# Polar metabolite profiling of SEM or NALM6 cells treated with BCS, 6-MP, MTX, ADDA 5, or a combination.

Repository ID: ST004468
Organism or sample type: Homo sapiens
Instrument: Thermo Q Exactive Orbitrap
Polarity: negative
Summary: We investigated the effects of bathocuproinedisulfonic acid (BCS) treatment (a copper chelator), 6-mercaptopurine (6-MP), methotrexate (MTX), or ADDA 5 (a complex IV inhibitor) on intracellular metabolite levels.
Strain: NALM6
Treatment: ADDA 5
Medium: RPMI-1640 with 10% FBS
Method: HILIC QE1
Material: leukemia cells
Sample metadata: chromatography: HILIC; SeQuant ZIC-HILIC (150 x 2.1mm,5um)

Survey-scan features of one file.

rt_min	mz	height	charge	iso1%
5.38	364.990	7.9e6	-	-
5.46	129.019	2.0e7	-	-
5.54	275.014	5.7e7	1	12
5.54	306.986	5.1e7	-	-
5.54	363.997	8.6e6	-	-
5.62	362.994	6.1e7	-	-
5.62	391.034	1.9e7	1	13
5.62	89.025	1.3e7	-	-
5.62	555.021	1.1e7	-	-
5.64	129.020	7.6e7	1	6
5.64	173.009	5.2e7	1	6
5.64	142.999	4.8e7	-	-
5.64	191.020	3.9e7	-	-
5.64	111.009	1.8e7	-	-
5.64	99.009	1.8e7	-	-
5.64	145.014	1.0e7	1	5
5.64	85.030	8.1e6	-	-
5.64	190.036	8.0e6	-	-
5.67	233.031	3.3e7	1	9
5.67	347.026	8.7e6	1	13
5.78	129.020	6.0e7	-	-
5.78	275.014	3.8e7	-	-
5.78	257.982	2.6e7	1	13
5.78	306.986	2.2e7	-	-
5.78	228.013	9.2e6	1	12
5.80	362.994	3.9e7	-	-
5.80	555.021	8.5e6	1	21
5.81	191.020	3.7e7	1	7
5.81	233.031	3.0e7	1	8
5.81	147.030	1.5e7	1	6
5.81	112.988	1.5e7	-	-
5.91	129.019	4.2e7	1	5
5.99	394.966	3.2e8	1	16
5.99	153.997	8.7e7	-	-
5.99	362.994	7.7e7	1	15
5.99	275.014	7.3e7	1	14
5.99	306.986	4.7e7	1	12
5.99	233.030	1.8e7	1	8
5.99	391.034	1.3e7	1	15
5.99	269.039	1.1e7	1	14
